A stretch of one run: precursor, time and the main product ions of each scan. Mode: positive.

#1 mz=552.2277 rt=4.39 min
Very strong, 70-100%:
529.2109
Strong, 30-70%:
413.2357
Medium, 10-30%:
215.1793,395.2235,396.2288,414.2316,431.2553,432.2448,449.2617,493.1932,511.1917,512.2072,530.2103,552.2351
Weak, 0-10%:
119.0859,172.9436,206.1172,237.0831,313.1591,322.9968,344.1972,463.2311,469.5502,495.1844,513.1952,529.0955,530.0870,531.1743

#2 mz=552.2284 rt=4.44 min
Very strong, 70-100%:
529.2126
Strong, 30-70%:
413.2368,511.2039,530.2165
Medium, 10-30%:
395.2259,414.2410,431.2418,493.1978,513.2032,531.1857
Weak, 0-10%:
217.2009,258.1603,273.0013,321.1358,322.0595,350.1391,365.2140,393.2159,396.2316,432.2534,436.2568,494.1982,511.6576,512.2029,531.2192,549.6661,549.8527,550.1591

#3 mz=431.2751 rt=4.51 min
Very strong, 70-100%:
431.2792
Medium, 10-30%:
429.2603
Weak, 0-10%:
87.9764,120.0880,135.1221,136.0631,162.1322,168.0693,172.0415,188.0715,216.1921,231.0710,239.1801,303.0442,331.1670,350.3072,355.2614,356.2616,357.2136,376.1523,383.3446,385.2744,406.0253,410.7676,412.2260,419.7801,425.1891,429.1743

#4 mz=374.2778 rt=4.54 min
Very strong, 70-100%:
355.2634
Medium, 10-30%:
356.2665
Weak, 0-10%:
145.1012,159.1166,199.1483,213.1639,227.1791,239.1800,245.1545,254.2035,337.2538,374.2774

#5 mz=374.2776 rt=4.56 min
Very strong, 70-100%:
355.2642
Strong, 30-70%:
356.2663
Medium, 10-30%:
239.1781,374.2769
Weak, 0-10%:
145.1021,159.1172,185.1320,199.1497,213.1644,245.1534,254.2032,337.2551

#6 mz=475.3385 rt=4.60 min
Very strong, 70-100%:
473.3187
Strong, 30-70%:
107.0483,107.0842,123.0789,124.0732,125.9876,149.0080,149.1218,161.1346,188.0094,213.0107,230.9904,291.1661,297.1313,322.8769,338.2071,367.1174,409.1705,413.3318,416.3801,418.8950,428.9720,429.2195,431.2253,436.4333,456.1132,472.3929,473.2273

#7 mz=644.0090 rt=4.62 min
Very strong, 70-100%:
644.0078
Medium, 10-30%:
602.0230,640.9957
Weak, 0-10%:
148.0185,161.1374,186.0803,227.9577,236.9862,285.0022,287.7826,317.9960,329.9646,352.9395,379.9990,411.9907,443.2897,466.8239,505.0584,518.6080,518.9905,533.1548,595.8372,597.9588,600.9374,639.9521,640.9518,641.9950,642.1027

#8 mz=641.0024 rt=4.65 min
Very strong, 70-100%:
641.0031
Strong, 30-70%:
339.1656,622.0344
Medium, 10-30%:
137.1292,200.0686,202.1204,214.8676,277.1806,307.2435,309.0907,309.9503,331.2116,336.9604,342.8019,353.2065,373.9704,464.7366,526.9644,533.5909,552.7271,559.2600,571.0049,574.2695,583.0219,593.2969,602.0233,620.0453,638.3471

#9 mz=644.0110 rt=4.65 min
Very strong, 70-100%:
644.0092
Medium, 10-30%:
641.0083
Weak, 0-10%:
140.0610,147.8716,154.0989,163.1180,236.0816,299.1683,346.6891,390.3191,432.4881,437.3484,451.3136,456.7889,483.2232,532.6632,538.0001,553.3683,557.1608,574.9329,575.2001,602.0208,603.0261,622.0411,640.5309,640.9575,641.5057,642.0027

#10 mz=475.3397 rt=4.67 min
Very strong, 70-100%:
475.3381
Medium, 10-30%:
467.2656
Weak, 0-10%:
82.0201,121.8622,125.9348,145.0162,173.1312,208.9507,215.0079,221.1279,245.1059,253.9735,254.9092,268.1318,275.9927,309.0608,339.2849,345.1437,357.1741,387.1844,422.3884,431.2405,449.2479,452.1625,452.4902,466.2652,468.2655,473.2542

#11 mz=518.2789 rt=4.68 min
Very strong, 70-100%:
467.2683
Strong, 30-70%:
395.2234,413.2352,431.2461,449.2549,468.2709,495.2643
Medium, 10-30%:
414.2425,432.2486,450.2552,463.2883,467.1981,496.2567,513.2704,515.3704
Weak, 0-10%:
232.1059,241.1001,337.1793,381.3003,387.1300,415.2142,431.1969,433.1704,435.6719,467.1428,481.2972,490.2736,516.2109

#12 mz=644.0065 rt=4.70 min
Very strong, 70-100%:
644.0104
Medium, 10-30%:
641.0042
Weak, 0-10%:
134.1103,140.0634,148.8362,178.8970,329.1534,332.1513,336.9595,391.1671,506.5960,518.0080,544.0747,565.3159,589.4586,590.5945,602.0349,603.0389,609.0828,615.9807,618.8958,621.3193,623.1132,626.2761,640.9405,641.3499,641.5036,642.0035

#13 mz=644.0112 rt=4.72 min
Very strong, 70-100%:
644.0085
Medium, 10-30%:
602.0259,641.5030
Weak, 0-10%:
102.8987,164.0736,203.0219,227.1805,233.1565,267.9388,269.0427,314.1316,350.0255,353.0609,413.2685,462.1438,465.4170,479.5504,486.9920,491.2450,534.9381,547.2485,565.2188,573.0296,579.4862,601.0124,609.4240,640.9664,641.0061

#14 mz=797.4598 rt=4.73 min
Very strong, 70-100%:
423.3625,441.3730,797.4706
Strong, 30-70%:
141.0199
Medium, 10-30%:
91.0390,135.1138,143.0269,145.0451,147.1141,159.0292,163.0593,177.0415,187.1484,201.1633,205.1904,207.1734,215.1784,217.1962,233.1898,339.0971,424.3652,425.3669,442.3680,484.7410,599.3835,617.4018,622.0447,635.4131

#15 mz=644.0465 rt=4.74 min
Very strong, 70-100%:
602.0177,641.0164
Strong, 30-70%:
116.0678,124.0035,148.1080,183.0586,241.9316,355.2196,423.2442,472.3707,477.9826,478.2675,504.7841,536.7008,540.0139,556.0018,558.9508,585.6002,600.2998,601.2062,607.3482,622.0263,626.0480,626.3857,635.8848,640.9417,641.6315,641.9995

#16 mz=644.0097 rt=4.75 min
Very strong, 70-100%:
644.0082
Medium, 10-30%:
641.0044
Weak, 0-10%:
114.9178,141.0182,155.1055,239.8043,274.9314,290.8956,322.2321,338.0451,365.0206,415.8685,445.1464,458.0388,464.2625,471.2859,481.9764,494.0908,514.2640,522.0117,536.1855,583.0083,584.0490,602.0177,605.3359,640.9118,641.2547,641.5082

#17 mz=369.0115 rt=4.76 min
Very strong, 70-100%:
247.9338,348.0086
Strong, 30-70%:
162.1333,245.9365,246.9192,311.1204,325.9669,339.1781,349.0005,355.9484,360.0179
Medium, 10-30%:
132.0179,193.0170,193.1399,243.9362,267.9457,307.9993,315.0483,319.2114,325.1183,329.1299,335.3124,336.0010,338.0075,339.7411,347.7055,348.7366

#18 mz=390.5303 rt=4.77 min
Very strong, 70-100%:
117.9668,247.9321,288.9874
Strong, 30-70%:
111.0817,157.0998,159.1104,179.0786,182.9662,207.1333,223.9030,233.1590,251.9103,261.2588,271.9459,274.9319,298.6771,301.1097,326.9622,333.9369,347.6975,347.9933,352.8207,355.2603,360.0013,360.0234,369.0179,381.1966,388.2014

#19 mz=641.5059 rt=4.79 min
Very strong, 70-100%:
602.0182
Medium, 10-30%:
136.9205,209.0497,214.9401,261.8810,263.1719,303.1119,320.9838,361.1019,390.2606,395.9419,439.2881,458.8401,469.2262,479.9663,495.5881,507.1466,518.0143,521.9937,527.8515,544.3697,546.0779,562.0136,575.6278,582.0085,583.1550,614.0756,641.4977

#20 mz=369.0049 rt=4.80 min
Very strong, 70-100%:
247.9328
Strong, 30-70%:
339.0063,360.0078
Medium, 10-30%:
85.0238,167.9379,174.9445,219.0457,241.1910,248.9135,251.9481,276.0217,296.1616,299.9335,339.1222,341.9574,348.0088,351.0082,366.2769

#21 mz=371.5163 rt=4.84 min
Very strong, 70-100%:
247.9297,360.0090
Strong, 30-70%:
95.0894,138.9888,221.1111,268.9186,271.9352,274.0994,274.9292,288.6832,294.9469,313.9414,335.0459,338.0047,339.0026,347.1278,348.6550,348.7202,349.0001,352.9672,357.4167,368.9821,369.0348

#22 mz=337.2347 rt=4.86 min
Very strong, 70-100%:
137.0536,150.8965,176.8921,202.1758,216.9968,225.0991,227.0347,278.1915,294.1051,314.2283,314.9218,319.7574
Strong, 30-70%:
140.0684,191.0938,208.9941,265.1324,271.0459,295.0082,312.9980,320.2481,329.0750,333.1471

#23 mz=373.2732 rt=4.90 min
Very strong, 70-100%:
147.1169,308.0018,348.0065,349.0096
Strong, 30-70%:
160.1256,229.1635,237.1719,247.9328,271.9322,278.7329,279.0177,287.9475,327.9958,332.1486,337.1997,350.0120,352.0229,354.3674,354.8437,355.2296,355.2603,356.2699,356.3147,357.2394,358.0109,360.0223

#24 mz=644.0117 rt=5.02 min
Very strong, 70-100%:
644.0134
Strong, 30-70%:
602.0250
Medium, 10-30%:
641.0042
Weak, 0-10%:
209.0277,251.0221,269.9331,275.1133,300.8946,312.9541,314.1486,316.0598,316.9233,317.0429,351.9880,380.8022,413.8500,415.9680,494.8549,525.0402,538.0230,538.9678,550.2451,551.3328,582.0230,592.2063,603.0195,622.0108,622.0406

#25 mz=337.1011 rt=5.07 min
Very strong, 70-100%:
120.9890,294.0154,335.2206
Strong, 30-70%:
129.0709,165.0296,173.1356,188.8644,191.0355,217.1974,225.0476,256.0447,258.9283,278.1053,292.8882,295.1536,333.1790

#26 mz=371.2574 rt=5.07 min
Very strong, 70-100%:
338.0072,348.0072,348.9984,353.2472
Strong, 30-70%:
120.9757,143.0881,147.0831,229.9225,243.9315,245.1617,247.9332,269.1853,287.2090,287.9443,319.2911,336.2327,340.0053,350.0126,353.2092,354.2547,355.2574,358.0072,360.0153

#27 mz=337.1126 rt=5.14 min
Very strong, 70-100%:
335.2570
Strong, 30-70%:
125.0281,180.9246,186.1354,218.0135,230.9945,239.0632,251.0451,260.1900,279.0775,282.0240,288.9844,291.1480,306.2929,314.1730,335.2167

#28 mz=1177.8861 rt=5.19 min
Very strong, 70-100%:
357.2797
Medium, 10-30%:
358.2831,785.5948,786.5956
Weak, 0-10%:
359.2863,375.2909

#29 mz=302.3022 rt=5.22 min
Very strong, 70-100%:
302.3038
Medium, 10-30%:
284.2940
Weak, 0-10%:
79.0514,83.0837,106.0799,122.1029,125.0583,133.1046,140.9234,157.1001,166.9836,247.1701,282.2858,285.1533,286.0953,291.1491,300.2950

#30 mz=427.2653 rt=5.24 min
Very strong, 70-100%:
285.2424
Medium, 10-30%:
254.2521,286.2466,365.2086,386.2816,420.7573,427.2643
Weak, 0-10%:
93.0655,95.0879,111.1192,123.1167,156.0910,172.9728,175.1438,285.9482,291.2180,324.0224,327.0822,339.2330,357.2491,380.9007,393.0581,396.8910,408.2540,409.1162,409.8492,413.2464,415.2437

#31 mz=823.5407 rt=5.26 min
Very strong, 70-100%:
823.5388
Strong, 30-70%:
431.2487,449.2574
Medium, 10-30%:
357.2718,395.2245,413.2367,427.2675,432.2483,450.2538,451.2617,467.2698,624.8984,627.3964
Weak, 0-10%:
121.1094,153.1323,247.1671,358.2829,396.2320,414.2469,426.2567,447.2457,450.2230,468.2600,609.3970,622.0456,625.3996,627.8798,628.3909

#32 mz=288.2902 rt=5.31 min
Very strong, 70-100%:
288.2935
Strong, 30-70%:
270.2798
Medium, 10-30%:
240.2711,271.2784
Weak, 0-10%:
85.0991,95.0900,109.0994,121.0997,148.8973,151.9878,176.9548,178.0306,181.9970,184.9674,187.1526,206.9300,210.9645,241.0426,249.0726,252.2621,259.0840,263.1318,268.1728,268.2625,269.0101,270.2207,276.0834

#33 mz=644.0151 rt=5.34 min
Very strong, 70-100%:
644.0119
Medium, 10-30%:
165.0895,602.0222,641.0077
Weak, 0-10%:
125.9630,141.0166,190.7763,257.9013,300.2569,303.1507,369.3534,390.7978,393.9648,421.8048,440.0879,458.8921,470.1914,479.7984,499.9839,559.1248,559.2269,560.1246,586.7704,599.3997,601.7609,641.3159,641.7389,641.8504

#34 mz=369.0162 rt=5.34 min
Very strong, 70-100%:
338.0080
Strong, 30-70%:
83.0860,85.0316,90.9788,100.0757,205.9650,243.9410,254.9381,263.9602,269.2712,290.9230,291.9469,298.1566,302.2365,305.0602,309.6736,313.0662,325.1612,326.9248,339.2081,344.1467,344.2539,348.0063,349.0032

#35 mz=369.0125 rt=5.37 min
Very strong, 70-100%:
349.0013,356.2127
Strong, 30-70%:
81.0702,85.0334,99.9859,153.0659,204.9759,205.2063,243.9389,243.9897,245.9786,250.0490,254.1979,264.1832,276.9835,296.3710,312.1678,327.9535,329.9304,338.6934,339.9985,348.6942,348.7448,350.0079,360.0186

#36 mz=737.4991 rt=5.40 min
Very strong, 70-100%:
737.5069
Medium, 10-30%:
458.4458
Weak, 0-10%:
86.0920,147.0471,167.9756,173.1327,180.9317,199.8767,234.1791,245.9414,287.1019,301.2753,313.1651,377.1358,387.0730,390.4503,418.0397,462.2691,465.2432,500.7183,509.0331,550.0664,603.5670,621.7709,656.0239,667.4719,693.1915,734.5953

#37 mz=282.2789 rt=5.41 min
Very strong, 70-100%:
282.2807
Medium, 10-30%:
252.2698
Weak, 0-10%:
79.0529,108.0916,115.1094,118.9176,135.1176,137.0726,154.0368,154.9375,192.9570,206.9902,211.1977,220.9745,225.1043,228.9815,236.0684,246.9870,249.2193,259.1401,264.1131,264.2704,265.2469,267.1388,278.9414,280.1560

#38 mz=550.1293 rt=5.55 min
Very strong, 70-100%:
478.2244
Strong, 30-70%:
86.0979,203.9792,261.9427,262.1065,302.8260,324.2883,369.3353,422.2138,435.1685,436.1830,453.1884,477.9833,478.7312,479.1627,481.2221,484.2323,491.1101,493.5149,497.2009,507.1994,517.2825,540.0207,544.4304
Medium, 10-30%:
172.9316,372.0990,413.9772,441.1829

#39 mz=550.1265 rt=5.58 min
Very strong, 70-100%:
435.1802,453.1907,478.2130
Strong, 30-70%:
83.0804,154.9402,214.9570,223.9330,228.9825,274.9280,290.9265,312.2690,385.3445,397.1744,436.1882,452.2632,457.1871,464.2881,468.8481,479.2303,481.1376,490.5156,496.2351,497.2374,500.3576,507.2121,540.0135,540.9976
Medium, 10-30%:
116.0708

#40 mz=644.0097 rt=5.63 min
Very strong, 70-100%:
644.0075
Strong, 30-70%:
539.2653
Medium, 10-30%:
154.9290,190.9537,557.2832,559.2924,616.3242
Weak, 0-10%:
136.9157,161.1382,172.9390,180.0989,190.0945,208.0078,222.8685,264.0647,289.1522,290.8759,328.1528,328.8687,330.9420,333.0327,389.0029,401.4861,542.0259,598.3064,619.0203,621.3334,642.3695

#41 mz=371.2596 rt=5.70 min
Very strong, 70-100%:
247.9339,371.2647
Strong, 30-70%:
175.1105,229.9296,243.9333,297.9980,343.0215,348.0054,349.0130,352.2280
Medium, 10-30%:
85.0226,251.9169,258.9417,265.9492,268.8132,299.0748,299.7038,317.9922,323.9507,329.0019,329.1555,338.0061,338.7744,357.7722,361.0220

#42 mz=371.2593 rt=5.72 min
Very strong, 70-100%:
349.0025
Strong, 30-70%:
175.1483,247.9315
Medium, 10-30%:
76.9764,84.0864,129.0855,152.0773,195.1204,208.9656,229.9615,275.9412,288.9840,302.1247,312.2048,324.9285,329.9668,331.1256,337.9988,338.9435,339.2530,352.7132,357.9859,360.0082,360.4409,367.9623,369.3513

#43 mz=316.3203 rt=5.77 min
Very strong, 70-100%:
316.3235
Strong, 30-70%:
298.3119
Medium, 10-30%:
149.0592,268.2998
Weak, 0-10%:
95.0852,105.0367,109.1013,119.0702,124.0738,124.1226,156.1366,163.1484,170.0758,179.1797,213.1723,232.1757,246.9370,255.2815,274.1556,275.1512,280.2966,291.8999,293.1304,296.3105,297.0486,298.2080,298.2726,299.3167

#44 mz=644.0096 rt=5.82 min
Very strong, 70-100%:
539.2722,557.2786,644.0177
Strong, 30-70%:
213.9706,558.2854,598.3160
Medium, 10-30%:
136.9176,154.9328,172.9436,188.0937,190.9543,317.0635,488.5641,540.2773,642.3646
Weak, 0-10%:
116.0715,152.0729,192.9727,219.9906,243.2776,380.8249,521.2688,541.2683,557.2219,559.2983,563.6507,616.1096,616.3098

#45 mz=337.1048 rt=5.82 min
Very strong, 70-100%:
337.1042
Medium, 10-30%:
81.0713
Weak, 0-10%:
94.0716,106.9615,136.9348,153.9960,158.9303,176.9473,214.9176,217.1320,239.1259,254.9294,256.0021,259.0547,259.7197,302.7323,309.1271,330.2224,332.2192,333.0107,335.1667

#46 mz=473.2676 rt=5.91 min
Very strong, 70-100%:
433.2311
Strong, 30-70%:
313.2765
Medium, 10-30%:
415.2226,470.3269,471.3263
Weak, 0-10%:
86.0312,121.0977,136.9340,140.9362,161.9639,164.0249,173.0235,195.0562,209.1301,228.9886,243.1463,252.9187,270.8628,314.2692,353.2637,399.2421,411.2537,434.2253,449.2004,451.6920,452.2430,467.2126,471.2844

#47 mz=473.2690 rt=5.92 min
Very strong, 70-100%:
433.2348
Strong, 30-70%:
313.2728
Medium, 10-30%:
85.0253,146.0006,308.9453,353.2830,415.2190,434.2359,449.1970,451.7378,470.3256
Weak, 0-10%:
86.0303,120.9681,121.1023,144.1006,175.8822,176.9917,194.9686,195.0094,252.9205,280.3393,314.2911,418.7621,467.1980,470.2714,470.4061,471.3337,471.3970

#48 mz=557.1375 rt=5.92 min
Very strong, 70-100%:
210.9652,467.2030,492.2396
Strong, 30-70%:
136.9309,192.9606,213.9600,215.9934,223.0865,225.0167,235.9984,247.9857,269.9332,332.0751,333.2120,351.9621,369.3377,427.0672,441.1885,449.1970,450.2055,467.8552,473.3978,477.9914,493.2426,504.5356,516.6869,540.0106,555.2954

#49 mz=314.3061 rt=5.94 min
Very strong, 70-100%:
314.3080
Strong, 30-70%:
298.3133
Medium, 10-30%:
106.0338,109.0905,149.0594,210.9607,268.3038,296.2901,297.2987
Weak, 0-10%:
85.1041,95.0808,174.0150,181.0871,227.0631,244.0430,263.2394,278.2594,279.2313,279.2856,280.0759,284.2602,284.3340,285.2709,289.9265,299.3040

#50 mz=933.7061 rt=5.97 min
Very strong, 70-100%:
355.2163,635.4557
Strong, 30-70%:
337.2063,636.4586
Medium, 10-30%:
319.1926,338.2092,356.2207,373.2277
Weak, 0-10%:
243.0898,261.1005,343.2213,637.4671

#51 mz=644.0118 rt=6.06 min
Very strong, 70-100%:
644.0131
Medium, 10-30%:
207.0041
Weak, 0-10%:
100.0758,141.0704,167.9386,229.7717,231.9410,260.0490,269.2303,317.0691,324.9836,326.1253,330.9922,351.6678,364.3040,364.9814,387.2520,399.2686,473.3393,480.8863,517.9753,539.2961,540.3160,544.6070,576.9141,596.9042,622.0319,626.2716

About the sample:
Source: Homo sapiens
Instrument: impact
Run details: material: feces; extract: ethanol-water (9:1); clinical group: healthy; method: C18 reverse phase, ESI positive, Maxis Impact HD; time: day 18
Dataset: Malawi Legume Study
